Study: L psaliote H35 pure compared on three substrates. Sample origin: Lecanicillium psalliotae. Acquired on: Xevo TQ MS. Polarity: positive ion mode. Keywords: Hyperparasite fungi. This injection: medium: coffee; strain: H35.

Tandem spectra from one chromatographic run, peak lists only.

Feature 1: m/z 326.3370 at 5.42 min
strong (>30%): 243.8843 285.1014 215.8888 245.8790 217.8855
medium (5-30%): 246.8645 202.8551 244.8854 216.8920 286.0990

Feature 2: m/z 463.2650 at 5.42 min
strong (>30%): 236.1372 304.2048 350.2047 208.1498 444.2235 417.2929 448.2942 316.1495
medium (5-30%): 355.1505 309.1582

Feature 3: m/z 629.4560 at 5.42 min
strong (>30%): 610.4443 629.4598 592.4376 611.4454
medium (5-30%): 330.2062 372.2168 593.4369 613.4695 612.4633 356.2224

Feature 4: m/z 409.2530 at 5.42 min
strong (>30%): 369.1276 392.2622 170.0795 285.1805 369.1872 322.1297 339.1513 283.1007 377.1751

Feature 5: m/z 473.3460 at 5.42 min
strong (>30%): 160.0757
medium (5-30%): 161.0807 456.3444 455.3702 456.3651
weak (<5%): 177.1002 455.3509

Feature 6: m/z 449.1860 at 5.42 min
strong (>30%): 151.0741 173.0829 433.2359 433.2874 431.2585 431.3069
medium (5-30%): 434.2480 434.2901 432.2524 406.2668

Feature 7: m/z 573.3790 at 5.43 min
strong (>30%): 555.3681 533.1613 555.2067 245.2271 267.1651 557.3826 544.3658 527.3851 483.3640 540.2844

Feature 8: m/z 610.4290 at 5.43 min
strong (>30%): 574.4239 592.4396 296.1819 339.1750 572.2080 596.2562 594.3111 425.1558 160.0789 575.4373

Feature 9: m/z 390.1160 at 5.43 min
strong (>30%): 342.1261 344.1406 349.1449
medium (5-30%): 346.1360 324.1115 347.1369 343.1296 345.1468 324.1263 348.1309

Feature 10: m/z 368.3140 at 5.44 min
strong (>30%): 309.2786
medium (5-30%): 310.2802

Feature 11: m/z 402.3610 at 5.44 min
strong (>30%): 364.1165 365.1269 261.0441 362.1819 340.3500 363.1080

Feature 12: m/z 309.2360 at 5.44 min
strong (>30%): 267.1773 254.1159 280.1322 269.1114 239.1170 266.9994 239.1774 268.0746 268.1312 263.1374

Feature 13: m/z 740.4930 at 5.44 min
strong (>30%): 740.4860
medium (5-30%): 599.4997 364.1734 701.3333 699.3375 700.3510 222.1106 600.5048 377.3194 596.2827

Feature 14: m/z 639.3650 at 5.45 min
strong (>30%): 639.3735
medium (5-30%): 610.3679 609.3487 621.3793 608.3393 484.3647 624.4275 623.3903 624.3764 558.2981

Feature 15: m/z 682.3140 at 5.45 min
strong (>30%): 664.6254 665.6276 300.2906
medium (5-30%): 280.2644 682.3135 282.2831 262.2548 646.6182 109.1023 667.3862

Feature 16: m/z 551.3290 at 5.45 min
strong (>30%): 212.0686
medium (5-30%): 509.2872 160.0762 511.1926 535.3592 535.3031 532.3206 533.2604 229.0963 533.3884

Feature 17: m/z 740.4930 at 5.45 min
strong (>30%): 740.4824
medium (5-30%): 364.1736 222.1103 377.3207 699.3270 601.5154 599.4865 701.3428 599.5162 600.5073

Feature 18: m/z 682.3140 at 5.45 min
strong (>30%): 664.6207
medium (5-30%): 665.6332 647.6194 300.2874 262.2482 624.2474 280.2631 682.3215 665.6031 262.2592

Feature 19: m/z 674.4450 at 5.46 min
strong (>30%): 674.4427
weak (<5%): 96.0442

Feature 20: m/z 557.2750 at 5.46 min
strong (>30%): 398.2189 539.2778 399.2190 233.0243 380.2136 400.2156 424.2321 540.2847 538.2778 144.0822

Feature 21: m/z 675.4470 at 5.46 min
strong (>30%): 675.4449
weak (<5%): 96.0446 253.1647 281.1565 235.1132 658.4861

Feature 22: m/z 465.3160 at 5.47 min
strong (>30%): 438.3359 448.3208 160.0768 439.3387
medium (5-30%): 427.0033 420.3250 449.3306 146.0587 196.0739 448.2739

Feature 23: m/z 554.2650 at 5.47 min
strong (>30%): 212.0705
medium (5-30%): 398.2196 521.3376 213.0739 160.0787 539.2649 537.2724 538.3601 535.3666 229.0981

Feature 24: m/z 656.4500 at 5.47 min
strong (>30%): 656.4489
medium (5-30%): 626.4406 547.2446 640.4727 627.4379 320.1628 640.4317 608.4359 432.2865 545.3715

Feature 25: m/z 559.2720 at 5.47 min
strong (>30%): 160.0776 400.2136 541.3406 398.2187 424.2244 315.1329 328.1987 410.2413 283.1571 521.1552

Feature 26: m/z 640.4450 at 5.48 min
strong (>30%): 640.4499 601.2750
medium (5-30%): 557.2955 295.1690 602.2753 624.3979 599.2748 625.3952 559.2900 625.3702

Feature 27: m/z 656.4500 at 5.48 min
strong (>30%): 656.4465
medium (5-30%): 626.4473 615.2534 551.7941 250.1389 640.4636 610.2645 553.3730 600.2295 641.4786

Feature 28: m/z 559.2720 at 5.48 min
strong (>30%): 174.0567
medium (5-30%): 160.0776 517.1584 541.3273 530.3660 191.0861 146.0584 175.0615 542.3702 517.3467

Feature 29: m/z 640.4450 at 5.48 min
strong (>30%): 601.2644 601.2935 560.1235 566.2786 624.3844 600.2224 624.4360 599.2836 558.2106 622.4301

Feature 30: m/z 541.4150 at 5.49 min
strong (>30%): 340.3214
medium (5-30%): 341.3246 283.2633 123.1173
weak (<5%): 366.3361

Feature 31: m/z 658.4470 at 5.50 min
strong (>30%): 658.4471
medium (5-30%): 617.3083 599.3002 618.3046 600.3075 656.4556
weak (<5%): 601.2866 614.2991 640.3182 619.3170

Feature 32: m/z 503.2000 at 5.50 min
strong (>30%): 484.3632 485.3622 160.0775
medium (5-30%): 161.0786 175.0839 486.3658 485.3804 424.1540 462.2321 462.1648

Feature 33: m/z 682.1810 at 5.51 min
strong (>30%): 664.6246 665.6265
medium (5-30%): 340.3227 646.6133 300.2897 666.6260 262.2527 663.2845 184.0750 664.3690

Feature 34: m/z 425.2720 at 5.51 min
strong (>30%): 387.2022 385.1937 407.2950
medium (5-30%): 408.3002 407.1790 383.1864 380.1963 384.1194 386.2006 381.1978

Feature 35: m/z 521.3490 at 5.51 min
strong (>30%): 184.0708 160.0751 483.2177 459.1897 408.2299 480.2254 505.3275 479.2939 503.2119 145.1016

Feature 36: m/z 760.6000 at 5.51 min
strong (>30%): 184.0739
medium (5-30%): 760.6003 745.5153 716.4919 185.0726 745.5418 86.0973 734.4977 124.9992 525.3290

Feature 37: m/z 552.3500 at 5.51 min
strong (>30%): 536.3479 228.0696 513.2152 535.2024 537.3611 160.0729 514.2719 514.1093 535.2963 472.8398

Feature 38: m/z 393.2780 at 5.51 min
strong (>30%): 377.3189 311.2362 353.1675 293.2253 378.3209 268.1854
medium (5-30%): 355.1116 269.1891 265.1910 353.2132

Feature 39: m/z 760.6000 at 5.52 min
strong (>30%): 184.0739
medium (5-30%): 760.5963 716.4875 525.3381 543.3495 745.5244 185.0780 125.0008
weak (<5%): 745.4877

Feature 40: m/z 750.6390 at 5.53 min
strong (>30%): 488.3957 498.3759
medium (5-30%): 470.3897 489.4006 480.3699 499.3852 481.3688 490.3973 663.4803
weak (<5%): 740.5584

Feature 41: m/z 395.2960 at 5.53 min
strong (>30%): 377.3214 354.1286 311.0753 355.1602 353.1614 293.2249
medium (5-30%): 334.7136 280.0903 354.1562 355.1329

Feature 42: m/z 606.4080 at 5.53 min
strong (>30%): 606.4157
medium (5-30%): 588.4044 589.4085 308.1643
weak (<5%): 326.1743 590.4206 309.1654 280.1324

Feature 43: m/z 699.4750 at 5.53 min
strong (>30%): 699.4688
medium (5-30%): 682.4597 96.0448
weak (<5%): 670.4365 267.2053 670.4792 362.2583 683.4432 683.3570 551.2481

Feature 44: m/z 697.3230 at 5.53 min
strong (>30%): 682.4586 96.0448 109.0257
medium (5-30%): 678.4188 624.1049 681.4484 653.3117 251.1415 184.0713 682.3692

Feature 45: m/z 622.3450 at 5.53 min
strong (>30%): 622.3395 228.0266 604.4221 584.2865 607.3926 605.2761 606.3763 607.3559 605.4023
medium (5-30%): 579.3651

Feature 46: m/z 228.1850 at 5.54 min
strong (>30%): 101.9660 201.0461 188.0663 200.0728 148.0936 190.0132 148.9901
medium (5-30%): 166.9205 148.9111 146.0528

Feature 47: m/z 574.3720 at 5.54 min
strong (>30%): 546.3874 294.1439 547.3923
medium (5-30%): 557.3760 556.3730 558.3566 245.2247 528.3763 295.1492 548.3929

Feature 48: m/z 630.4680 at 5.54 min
strong (>30%): 630.4733 612.4626 594.4530 613.4662
medium (5-30%): 595.4559 372.2174 330.2064 576.4415 614.4687 596.4574

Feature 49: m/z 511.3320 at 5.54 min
strong (>30%): 160.0760 495.3031 325.2152 202.0879 492.7960 299.1988 469.3443 473.1660
medium (5-30%): 493.3258 253.1957

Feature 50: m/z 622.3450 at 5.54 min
strong (>30%): 622.3436
medium (5-30%): 581.2308 606.4155 607.3565 564.2141 620.4639 582.2766 604.2562 160.0743 202.1071

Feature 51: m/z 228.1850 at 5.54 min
strong (>30%): 188.0623 189.9377 190.0189 190.0959 100.9560 91.0555 101.9634 148.9931 145.0647 100.9832

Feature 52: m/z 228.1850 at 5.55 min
strong (>30%): 100.9575 101.9650 202.0863 145.9582 185.1309 183.1217 171.1051 189.9362 175.0849 190.0076

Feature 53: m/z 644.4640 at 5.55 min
strong (>30%): 644.4670
weak (<5%): 626.4427 627.4537 628.4681 628.4313 608.4264 629.4437 626.2616 603.2628 603.4489

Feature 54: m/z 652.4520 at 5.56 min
strong (>30%): 652.4524
medium (5-30%): 261.0899 340.3164 636.4586
weak (<5%): 639.3691 635.4745 295.1772 637.4459 160.0744 634.4536

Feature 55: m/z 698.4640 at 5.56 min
strong (>30%): 698.4661
medium (5-30%): 681.4183 683.3842
weak (<5%): 627.3658 644.3242 607.3976 680.3681 679.3146 203.0857 618.3385

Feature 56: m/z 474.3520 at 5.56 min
strong (>30%): 456.3683 236.1475
medium (5-30%): 457.3126 457.3738 435.2078 395.1297 445.1479 460.2845 393.1493

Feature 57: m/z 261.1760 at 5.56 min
strong (>30%): 243.2098 107.0871 145.1016 175.1479 159.1178 119.0884 149.1308 135.1215 207.0189 220.0542

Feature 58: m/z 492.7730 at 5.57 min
strong (>30%): 410.1308 160.0768 477.3508 218.0917 451.1800 451.3147 350.1234
medium (5-30%): 412.1434 453.1655 176.0713

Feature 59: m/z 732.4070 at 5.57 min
strong (>30%): 732.4081 717.4844 639.4235 699.4427 715.4202 713.4693 184.0731 569.1832 496.1968 239.1799

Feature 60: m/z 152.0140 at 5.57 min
strong (>30%): 152.0622
weak (<5%): 151.0553 152.0999

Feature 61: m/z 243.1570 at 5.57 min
strong (>30%): 197.1322
medium (5-30%): 198.1320 198.1439

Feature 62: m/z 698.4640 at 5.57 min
strong (>30%): 698.4553
weak (<5%): 364.1402 619.3356 654.4089 680.3976 377.2858 683.4454 679.3079 324.3332 682.4611

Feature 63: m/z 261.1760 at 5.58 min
strong (>30%): 164.8733 219.0625 57.0352 223.0445 148.0744 233.1037 219.9907 178.9609 179.0136 243.2150

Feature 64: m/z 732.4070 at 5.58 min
strong (>30%): 699.4456 639.4236 184.0733 653.3175 714.4937 716.4543 700.4579 714.4544 717.4675 175.0779

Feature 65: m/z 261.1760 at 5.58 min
strong (>30%): 221.0623 221.1315 204.0903 202.1234 246.1919 221.1928 169.1025 150.9709 179.9542 246.1441

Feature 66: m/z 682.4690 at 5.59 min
strong (>30%): 664.6227 665.6260 300.2878 646.6127
medium (5-30%): 280.2632 295.1630 262.2518 594.3223 628.5974 337.2693

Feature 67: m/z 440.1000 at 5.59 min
strong (>30%): 350.1321 394.1221 298.1939 286.0285 357.1569 351.1315 242.0424 395.1278 209.1313 366.0847

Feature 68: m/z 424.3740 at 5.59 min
strong (>30%): 300.2881 283.2623
medium (5-30%): 301.2960 284.2648 407.2937 341.3208 385.2376 343.1184 408.2940 299.1657

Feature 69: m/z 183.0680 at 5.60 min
strong (>30%): 100.9570 141.9831
medium (5-30%): 102.9554 143.9807 101.9579 118.9675 98.9618
weak (<5%): 99.9644 142.9843 183.0664

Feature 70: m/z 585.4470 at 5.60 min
strong (>30%): 377.3192 160.9902 395.3307 378.3236
medium (5-30%): 114.9845 132.9956 128.9991 251.1783 213.1629 175.0053

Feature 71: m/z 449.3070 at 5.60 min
strong (>30%): 421.3417 422.3442
medium (5-30%): 376.3197 403.3369 411.1960 404.3250 169.0982 145.1029 434.3069 433.3075

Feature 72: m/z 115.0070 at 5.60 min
strong (>30%): 89.0405 90.0434 77.0385

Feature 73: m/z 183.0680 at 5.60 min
strong (>30%): 100.9570 141.9834
medium (5-30%): 102.9545 101.9583 143.9816 183.0666 98.9621 118.9676
weak (<5%): 142.9858

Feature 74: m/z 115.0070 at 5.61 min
strong (>30%): 89.0400 90.0390
medium (5-30%): 90.0471 63.0241 77.0362 91.0562

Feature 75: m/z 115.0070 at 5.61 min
strong (>30%): 89.0408 77.0345 77.0410 74.0082
medium (5-30%): 75.0087

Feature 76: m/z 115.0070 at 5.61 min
strong (>30%): 65.0415 75.9828 90.0473

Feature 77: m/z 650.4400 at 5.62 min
strong (>30%): 650.4418
weak (<5%): 96.0454 634.4321 633.4552 235.1424 643.3613 631.4102 632.4344 634.4684 632.4724

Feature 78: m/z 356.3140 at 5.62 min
strong (>30%): 311.2948
medium (5-30%): 312.2971 254.8681
weak (<5%): 215.8664

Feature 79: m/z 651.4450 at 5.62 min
strong (>30%): 651.4431
weak (<5%): 633.4624 636.5862 611.2816 253.1549 636.4192 145.1039 310.1390 179.0837 635.4112

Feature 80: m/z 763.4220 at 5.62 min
strong (>30%): 745.3927 589.3467 561.3548 543.3442 619.2531 545.3656 727.3843 571.3412 637.2563 746.3933

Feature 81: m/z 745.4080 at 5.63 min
strong (>30%): 619.2511 727.3788 620.2566 571.3461 527.3553
medium (5-30%): 543.3409 603.5314 525.3371 601.2383 553.3276

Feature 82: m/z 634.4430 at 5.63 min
strong (>30%): 634.4465
weak (<5%): 265.1565 291.2302 617.3141 223.1104 618.3956 617.4106 615.4824 616.3843 618.4558

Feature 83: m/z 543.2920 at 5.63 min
strong (>30%): 543.2888 176.0693 541.2943 261.0170 233.0206 317.0841 231.0048 518.3524
medium (5-30%): 148.0742 528.3718

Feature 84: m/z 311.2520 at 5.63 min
strong (>30%): 159.0785 293.0725 269.0500 294.1494 295.0987 279.1732 277.0767 184.8713 251.1782 229.0333

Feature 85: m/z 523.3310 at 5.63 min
strong (>30%): 160.0741 483.3035 481.3315 508.2732 508.3812 485.2290 336.1857 439.3014 157.0945
medium (5-30%): 505.2928

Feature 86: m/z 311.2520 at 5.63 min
strong (>30%): 271.0737 237.1596 272.0863 279.1758 273.0901 265.1143 254.1590 214.1268 243.0558 296.1667

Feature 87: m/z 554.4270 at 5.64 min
strong (>30%): 340.3211
medium (5-30%): 341.3241 283.2622

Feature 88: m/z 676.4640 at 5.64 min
strong (>30%): 676.4639
weak (<5%): 674.5245 660.3952 638.3118 661.4457 661.3930 464.0814 313.2032 197.1343 194.1114

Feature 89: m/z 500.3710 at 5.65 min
strong (>30%): 482.3840 236.1497 483.3569 160.0750 483.3847
medium (5-30%): 484.3561 191.0813 161.0757 475.3509 176.0710

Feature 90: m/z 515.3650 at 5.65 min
strong (>30%): 497.3732 160.0757 498.3746
medium (5-30%): 479.3632 499.3822 161.0791
weak (<5%): 480.3698 480.3399 338.3049

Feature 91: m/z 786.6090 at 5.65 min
strong (>30%): 184.0740
medium (5-30%): 185.0785 219.1094
weak (<5%): 218.1030

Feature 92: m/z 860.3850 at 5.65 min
strong (>30%): 841.5370 747.6667 500.3139 830.5302 611.3549 844.4577 194.0906 702.1440 507.2692 625.1106

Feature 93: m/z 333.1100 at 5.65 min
strong (>30%): 333.1068 294.1097
medium (5-30%): 266.1093 291.1399 318.0830 289.1280 252.1139 331.1369 251.1128 307.1459

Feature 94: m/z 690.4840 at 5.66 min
strong (>30%): 690.4877
medium (5-30%): 657.4633
weak (<5%): 658.4656 672.4857 674.4778 675.4631 379.2882 688.4869 607.1199 649.3472

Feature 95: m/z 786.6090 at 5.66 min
strong (>30%): 184.0730
medium (5-30%): 185.0777

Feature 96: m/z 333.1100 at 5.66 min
strong (>30%): 293.1204 295.1795 306.1482 318.1390 293.1463 191.1405 305.1395 293.0878 320.1092 318.0829

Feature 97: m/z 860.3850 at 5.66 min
strong (>30%): 371.2158 858.5395 678.3822 377.3110 588.2870 775.3052 746.4040 293.1926 282.1123 465.1458

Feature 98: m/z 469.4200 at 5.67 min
strong (>30%): 368.3531
medium (5-30%): 369.3554 311.2949 328.3212 312.2972
weak (<5%): 370.3586

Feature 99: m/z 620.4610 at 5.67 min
strong (>30%): 620.4676
weak (<5%): 446.3228 590.3879 160.0756

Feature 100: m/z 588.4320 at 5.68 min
strong (>30%): 588.4406
medium (5-30%): 259.2425 330.2054
weak (<5%): 408.2523 420.2540 331.2092 342.2074 409.2605 260.2476 573.3909
